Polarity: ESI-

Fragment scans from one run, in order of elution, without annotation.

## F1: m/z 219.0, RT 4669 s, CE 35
idx	peak_mz	Abundance
1	160.9	999
2	161.8	48
3	175.0	32

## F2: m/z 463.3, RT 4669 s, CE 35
idx	peak_mz	Abundance
1	447.3	999
2	445.2	587
3	448.3	408
4	446.4	319
5	208.9	135
6	404.9	130
7	449.2	110
8	463.3	51
9	461.3	36
10	404.2	30
11	405.9	25
12	210.0	20
13	371.2	13
14	220.9	12
15	211.1	11

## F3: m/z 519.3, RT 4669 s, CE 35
idx	peak_mz	Abundance
1	501.3	999
2	503.3	589
3	502.3	480
4	475.2	353
5	504.3	178
6	476.3	153
7	265.1	137
8	519.3	91
9	505.3	90
10	477.3	69
11	517.3	60
12	266.0	38
13	463.3	36
14	464.4	27
15	267.1	22
16	223.0	14
17	499.4	14
18	478.4	13
19	459.2	10

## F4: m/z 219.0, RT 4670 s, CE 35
idx	peak_mz	Abundance
1	160.8	999
2	161.9	66
3	174.9	29

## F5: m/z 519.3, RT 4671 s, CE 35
idx	peak_mz	Abundance
1	501.3	999
2	503.3	637
3	502.3	413
4	475.2	300
5	504.3	184
6	476.3	146
7	265.0	144
8	519.3	125
9	477.3	74
10	505.2	69
11	517.3	61
12	463.2	33
13	266.1	28
14	464.3	26
15	474.2	19
16	267.0	10

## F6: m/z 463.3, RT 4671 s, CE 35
idx	peak_mz	Abundance
1	447.2	999
2	445.2	442
3	448.2	345
4	446.2	175
5	405.0	142
6	449.2	132
7	209.0	113
8	463.3	38
9	461.4	27
10	210.0	23
11	404.0	21
12	406.0	13
13	211.0	13
14	406.9	13
15	218.9	11

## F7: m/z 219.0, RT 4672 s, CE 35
idx	peak_mz	Abundance
1	160.9	999
2	162.0	62
3	175.0	33

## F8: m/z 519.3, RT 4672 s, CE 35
idx	peak_mz	Abundance
1	501.3	999
2	503.3	555
3	502.3	431
4	475.2	318
5	504.3	171
6	265.0	151
7	476.3	116
8	519.4	114
9	477.2	74
10	505.3	70
11	517.3	68
12	463.3	26
13	266.0	23
14	464.3	23
15	267.0	14
16	237.1	14
17	473.3	13
18	263.1	12
19	222.9	11

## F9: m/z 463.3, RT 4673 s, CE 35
idx	peak_mz	Abundance
1	447.2	999
2	445.2	491
3	448.2	379
4	446.4	277
5	404.9	142
6	449.2	138
7	208.9	120
8	463.4	41
9	461.3	30
10	404.2	22
11	405.9	20
12	210.0	17
13	407.0	17
14	219.0	14
15	210.9	12

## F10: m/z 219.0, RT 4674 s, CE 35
idx	peak_mz	Abundance
1	160.9	999
2	161.9	73
3	175.0	25

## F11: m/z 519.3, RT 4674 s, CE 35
idx	peak_mz	Abundance
1	501.3	999
2	503.3	571
3	502.3	432
4	475.2	289
5	504.3	176
6	265.0	161
7	519.3	160
8	476.2	125
9	517.3	98
10	505.2	93
11	477.2	78
12	463.2	38
13	464.3	30
14	266.1	28
15	267.1	16
16	473.3	16
17	223.1	14
18	263.0	11

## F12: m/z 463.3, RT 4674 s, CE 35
idx	peak_mz	Abundance
1	447.2	999
2	445.2	515
3	448.2	425
4	446.4	284
5	404.8	127
6	208.9	122
7	449.3	111
8	463.2	46
9	461.2	36
10	209.9	27
11	405.9	25
12	403.8	20

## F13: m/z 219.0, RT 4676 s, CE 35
idx	peak_mz	Abundance
1	160.9	999
2	162.0	56
3	175.0	27

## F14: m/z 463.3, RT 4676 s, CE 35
idx	peak_mz	Abundance
1	447.2	999
2	445.2	476
3	448.2	390
4	446.3	262
5	404.8	143
6	449.3	122
7	209.0	121
8	463.2	51
9	403.9	30
10	461.2	30
11	405.9	24
12	406.9	22
13	210.0	17
14	210.9	13
15	221.0	11

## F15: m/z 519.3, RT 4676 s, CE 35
idx	peak_mz	Abundance
1	501.3	999
2	503.3	582
3	502.3	359
4	475.2	307
5	504.3	188
6	265.0	163
7	476.2	130
8	519.4	126
9	505.4	81
10	477.2	69
11	517.3	62
12	463.2	38
13	266.0	32
14	464.3	22
15	478.3	13
16	222.9	12
17	263.1	11

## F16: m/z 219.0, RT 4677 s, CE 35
idx	peak_mz	Abundance
1	160.9	999
2	161.9	51
3	175.1	34

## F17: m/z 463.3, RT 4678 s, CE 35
idx	peak_mz	Abundance
1	447.3	999
2	445.3	574
3	448.3	358
4	446.5	276
5	208.9	169
6	404.8	153
7	449.3	138
8	463.2	64
9	406.8	36
10	461.3	33
11	210.0	31
12	405.9	17
13	403.7	17
14	211.0	15

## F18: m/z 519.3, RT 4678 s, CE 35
idx	peak_mz	Abundance
1	501.3	999
2	503.3	606
3	502.3	413
4	475.3	342
5	504.3	176
6	265.0	150
7	476.3	147
8	519.4	114
9	505.3	100
10	477.3	84
11	517.3	82
12	463.3	43
13	266.1	33
14	478.5	21
15	264.3	17
16	474.2	16
17	267.0	15
18	473.1	14
19	464.4	12

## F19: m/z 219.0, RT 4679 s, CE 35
idx	peak_mz	Abundance
1	160.9	999
2	161.8	55
3	174.9	26

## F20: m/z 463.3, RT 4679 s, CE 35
idx	peak_mz	Abundance
1	447.2	999
2	445.2	440
3	448.3	312
4	446.2	184
5	404.8	148
6	208.9	104
7	449.2	102
8	461.2	44
9	463.3	31
10	405.9	22
11	209.9	18
12	403.8	14
13	407.0	11

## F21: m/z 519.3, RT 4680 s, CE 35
idx	peak_mz	Abundance
1	501.3	999
2	503.3	565
3	502.3	461
4	475.2	310
5	504.3	180
6	476.3	149
7	265.2	143
8	519.4	137
9	505.2	96
10	517.3	73
11	477.2	72
12	266.1	39
13	463.2	33
14	267.1	26
15	464.3	26
16	478.2	14
17	499.5	12
18	223.0	11

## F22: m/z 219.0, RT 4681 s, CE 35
idx	peak_mz	Abundance
1	160.9	999
2	161.9	53
3	174.9	30

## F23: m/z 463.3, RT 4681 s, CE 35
idx	peak_mz	Abundance
1	447.2	999
2	445.2	487
3	448.2	335
4	446.3	260
5	208.9	127
6	404.8	126
7	449.3	93
8	463.3	44
9	461.1	43
10	209.9	28
11	404.1	26
12	405.8	22
13	406.8	18

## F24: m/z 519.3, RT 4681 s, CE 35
idx	peak_mz	Abundance
1	501.3	999
2	503.2	587
3	502.3	422
4	475.2	332
5	504.3	175
6	265.0	136
7	476.3	111
8	519.3	110
9	477.4	83
10	517.4	71
11	505.4	56
12	266.0	32
13	463.1	29
14	267.1	21
15	464.2	20
16	465.4	10

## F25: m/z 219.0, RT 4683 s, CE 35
idx	peak_mz	Abundance
1	160.9	999
2	161.8	70
3	175.0	33

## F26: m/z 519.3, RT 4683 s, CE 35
idx	peak_mz	Abundance
1	501.4	999
2	503.3	633
3	502.3	477
4	475.3	327
5	265.0	176
6	504.3	175
7	476.3	159
8	519.3	116
9	505.3	92
10	477.3	83
11	517.3	79
12	463.3	52
13	464.4	33
14	266.1	30
15	267.1	24
16	223.0	14
17	474.3	14

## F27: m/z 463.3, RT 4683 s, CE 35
idx	peak_mz	Abundance
1	447.2	999
2	445.2	445
3	448.2	350
4	446.2	199
5	404.8	125
6	209.0	122
7	449.3	96
8	463.3	40
9	461.2	36
10	403.8	24
11	405.7	22
12	209.9	16
13	406.8	11

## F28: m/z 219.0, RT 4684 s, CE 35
idx	peak_mz	Abundance
1	160.9	999
2	161.8	60
3	175.0	37

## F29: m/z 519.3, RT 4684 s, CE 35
idx	peak_mz	Abundance
1	501.3	999
2	503.3	601
3	502.3	440
4	475.3	355
5	504.3	174
6	476.3	150
7	265.0	129
8	519.4	128
9	505.3	77
10	517.3	74
11	477.3	72
12	463.2	38
13	267.0	38
14	266.0	37
15	464.2	25
16	465.3	14
17	263.1	13
18	473.0	12
19	249.1	11

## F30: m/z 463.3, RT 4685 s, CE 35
idx	peak_mz	Abundance
1	447.2	999
2	445.2	513
3	448.2	375
4	446.3	240
5	404.8	146
6	208.9	131
7	449.2	118
8	463.2	45
9	461.3	41
10	405.8	29
11	403.9	23
12	210.0	22
13	406.8	20
14	210.9	15

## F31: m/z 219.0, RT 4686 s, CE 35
idx	peak_mz	Abundance
1	160.9	999
2	161.9	73
3	174.9	36

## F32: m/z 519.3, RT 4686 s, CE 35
idx	peak_mz	Abundance
1	501.3	999
2	503.3	591
3	502.4	388
4	475.2	315
5	265.0	175
6	504.3	156
7	519.3	131
8	476.2	125
9	517.4	72
10	505.3	71
11	477.3	68
12	463.3	36
13	266.0	33
14	464.4	19
15	267.0	19
16	222.9	12
17	263.0	12
18	465.3	11

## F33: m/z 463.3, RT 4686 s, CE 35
idx	peak_mz	Abundance
1	447.3	999
2	445.2	511
3	448.2	413
4	446.5	283
5	404.9	140
6	208.9	124
7	449.3	116
8	463.2	53
9	404.2	40
10	461.3	28
11	210.0	28
12	405.9	20
13	406.9	18
14	210.9	13
15	220.8	12

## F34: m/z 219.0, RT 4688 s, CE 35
idx	peak_mz	Abundance
1	160.9	999
2	161.9	47
3	174.9	39

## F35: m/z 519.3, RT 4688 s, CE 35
idx	peak_mz	Abundance
1	501.3	999
2	503.3	588
3	502.3	474
4	475.2	327
5	504.4	183
6	265.0	170
7	476.2	148
8	519.5	116
9	517.3	90
10	505.3	74
11	477.3	71
12	463.3	50
13	266.0	37
14	474.6	36
15	464.3	28
16	266.9	21
17	249.0	14

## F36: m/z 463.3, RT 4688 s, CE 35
idx	peak_mz	Abundance
1	447.3	999
2	445.2	550
3	448.2	386
4	446.5	318
5	208.8	154
6	449.3	130
7	404.8	122
8	461.3	52
9	463.3	44
10	209.9	27
11	406.9	25
12	404.2	22
13	405.8	19
14	211.0	14
15	220.8	14
16	218.8	10

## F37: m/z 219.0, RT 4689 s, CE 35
idx	peak_mz	Abundance
1	160.9	999
2	162.0	57
3	174.9	33

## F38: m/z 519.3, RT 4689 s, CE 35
idx	peak_mz	Abundance
1	501.3	999
2	503.3	601
3	502.3	464
4	475.3	308
5	504.3	184
6	265.0	173
7	519.4	153
8	476.3	139
9	517.3	97
10	505.3	82
11	477.4	72
12	463.2	48
13	266.1	36
14	464.3	32
15	474.3	22
16	267.1	16
17	263.1	13
18	223.1	12
19	499.4	12
20	473.2	11

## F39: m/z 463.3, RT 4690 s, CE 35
idx	peak_mz	Abundance
1	447.3	999
2	445.2	489
3	448.2	426
4	446.4	270
5	404.9	153
6	209.0	137
7	449.3	131
8	461.3	38
9	463.3	35
10	406.9	22
11	405.8	17
12	210.0	17
13	404.1	14
14	211.0	13

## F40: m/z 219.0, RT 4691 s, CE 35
idx	peak_mz	Abundance
1	160.9	999
2	162.0	74
3	175.0	33

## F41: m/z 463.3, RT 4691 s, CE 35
idx	peak_mz	Abundance
1	447.2	999
2	445.2	448
3	448.3	365
4	446.3	176
5	209.0	137
6	404.8	127
7	449.3	91
8	463.4	40
9	461.2	38
10	405.8	24
11	403.7	22
12	210.0	20
13	219.0	10
14	211.0	10
15	407.0	10

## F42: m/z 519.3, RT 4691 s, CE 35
idx	peak_mz	Abundance
1	501.3	999
2	503.3	565
3	502.3	354
4	475.3	332
5	504.3	188
6	476.3	166
7	265.0	128
8	519.3	113
9	477.3	70
10	505.4	68
11	517.4	59
12	266.1	36
13	267.1	26
14	474.2	18
15	478.4	15
16	465.4	13
17	464.5	11
18	463.5	10

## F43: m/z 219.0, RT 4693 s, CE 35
idx	peak_mz	Abundance
1	160.9	999
2	161.9	57
3	175.0	31

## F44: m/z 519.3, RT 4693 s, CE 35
idx	peak_mz	Abundance
1	501.3	999
2	503.3	550
3	502.3	458
4	475.2	349
5	265.0	169
6	504.3	165
7	476.3	141
8	519.5	133
9	505.4	87
10	517.3	87
11	477.3	70
12	266.1	36
13	463.3	33
14	464.4	26
15	267.0	23
16	223.1	12
17	263.1	12

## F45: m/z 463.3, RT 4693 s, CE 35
idx	peak_mz	Abundance
1	447.2	999
2	445.2	512
3	448.2	411
4	446.3	271
5	404.8	152
6	208.9	134
7	449.2	101
8	463.3	55
9	461.3	52
10	404.1	26
11	405.9	24
12	209.9	20
13	407.0	14
14	371.3	10
15	211.1	10

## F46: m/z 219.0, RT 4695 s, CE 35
idx	peak_mz	Abundance
1	160.9	999
2	161.9	54
3	175.0	32

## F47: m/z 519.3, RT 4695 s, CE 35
idx	peak_mz	Abundance
1	501.3	999
2	503.3	584
3	502.3	465
4	475.2	328
5	265.0	188
6	504.3	156
7	476.3	143
8	519.4	130
9	517.2	107
10	505.3	89
11	477.2	65
12	463.2	37
13	266.0	35
14	464.4	23
15	267.1	16
16	263.0	13
17	222.9	13
18	478.3	10

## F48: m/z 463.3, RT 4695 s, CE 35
idx	peak_mz	Abundance
1	447.2	999
2	445.2	509
3	448.2	402
4	446.3	261
5	404.9	147
6	208.9	130
7	449.3	93
8	463.3	39
9	461.3	34
10	210.0	30
11	405.8	26
12	404.0	17
13	406.8	15
14	371.3	12

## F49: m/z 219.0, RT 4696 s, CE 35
idx	peak_mz	Abundance
1	160.9	999
2	161.9	70
3	175.0	24

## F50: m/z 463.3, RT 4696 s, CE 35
idx	peak_mz	Abundance
1	447.3	999
2	445.2	556
3	448.2	380
4	446.5	344
5	404.9	141
6	208.9	127
7	449.3	125
8	463.3	55
9	461.4	37
10	404.1	34
11	210.0	21
12	406.0	20
13	406.8	17
14	443.2	14
15	220.9	12
16	371.1	10
17	211.0	10

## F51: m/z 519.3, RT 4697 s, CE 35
idx	peak_mz	Abundance
1	501.3	999
2	503.3	589
3	502.3	444
4	475.3	301
5	504.3	164
6	265.0	163
7	476.2	104
8	519.4	98
9	505.2	79
10	517.3	76
11	477.2	59
12	463.3	33
13	266.0	24
14	474.3	19
15	464.3	19
16	267.1	14
17	478.3	14
18	465.2	10

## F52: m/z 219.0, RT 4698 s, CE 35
idx	peak_mz	Abundance
1	160.9	999
2	162.0	64
3	174.9	18

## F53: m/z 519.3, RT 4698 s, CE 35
idx	peak_mz	Abundance
1	501.3	999
2	503.3	554
3	502.3	410
4	475.2	338
5	504.3	201
6	265.0	155
7	476.3	136
8	519.3	106
9	517.3	82
10	477.3	72
11	505.4	62
12	463.3	33
13	266.0	25
14	267.1	19
15	464.3	17
16	263.0	17
17	474.0	15
18	236.9	12
19	465.4	10

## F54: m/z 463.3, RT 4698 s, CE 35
idx	peak_mz	Abundance
1	447.2	999
2	445.2	502
3	448.2	393
4	446.2	198
5	404.8	126
6	209.1	119
7	449.2	103
8	463.3	41
9	461.2	37
10	405.9	26
11	404.0	19
12	406.9	15
13	209.9	12
14	218.9	10

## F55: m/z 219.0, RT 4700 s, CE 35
idx	peak_mz	Abundance
1	160.9	999
2	162.0	51
3	175.0	39

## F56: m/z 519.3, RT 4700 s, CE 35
idx	peak_mz	Abundance
1	501.3	999
2	503.3	554
3	502.4	404
4	475.2	323
5	504.4	158
6	265.0	155
7	476.3	112
8	519.3	104
9	505.4	96
10	477.4	91
11	517.3	83
12	463.3	34
13	464.4	31
14	266.1	23
15	267.1	18

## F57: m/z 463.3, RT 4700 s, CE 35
idx	peak_mz	Abundance
1	447.2	999
2	445.2	431
3	448.2	358
4	446.2	177
5	404.9	135
6	208.9	120
7	449.2	93
8	463.2	38
9	461.3	38
10	209.9	22
11	404.0	19
12	405.9	19
13	406.8	17
14	220.8	13

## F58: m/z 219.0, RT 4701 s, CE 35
idx	peak_mz	Abundance
1	160.9	999
2	161.9	61
3	175.0	19

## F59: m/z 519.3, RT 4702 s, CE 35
idx	peak_mz	Abundance
1	501.3	999
2	503.3	601
3	502.3	452
4	475.2	348
5	504.3	192
6	264.9	189
7	476.2	130
8	519.3	118
9	505.3	76
10	477.2	76
11	517.3	70
12	463.2	40
13	266.0	40
14	464.3	25
15	267.0	22
16	499.2	17
17	263.0	14
18	478.4	12

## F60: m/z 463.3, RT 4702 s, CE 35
idx	peak_mz	Abundance
1	447.2	999
2	445.2	505
3	448.2	401
4	446.4	311
5	404.9	138
6	449.2	120
7	208.9	117
8	463.2	46
9	461.3	42
10	404.1	37
11	210.0	34
12	407.0	28
13	405.9	14
14	211.0	14
15	219.0	13
16	371.3	11

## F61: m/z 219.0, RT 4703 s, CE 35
idx	peak_mz	Abundance
1	160.9	999
2	161.9	64
3	175.0	31

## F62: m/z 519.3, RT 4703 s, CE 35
idx	peak_mz	Abundance
1	501.3	999
2	503.3	633
3	502.3	484
4	475.3	347
5	504.3	186
6	264.9	160
7	476.2	143
8	519.3	142
9	477.3	87
10	517.3	62
11	505.3	60
12	266.0	44
13	463.3	29
14	500.6	23
15	474.6	17
16	267.0	16
17	459.2	14
18	478.4	13
19	249.1	13
20	473.6	13
21	464.3	11

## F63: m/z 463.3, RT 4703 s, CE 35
idx	peak_mz	Abundance
1	447.2	999
2	445.3	470
3	448.2	347
4	446.2	211
5	404.8	136
6	208.9	124
7	449.2	90
8	461.2	50
9	463.2	34
10	210.0	22
11	405.8	21
12	406.8	15
13	403.8	11
14	371.3	11
15	221.0	10
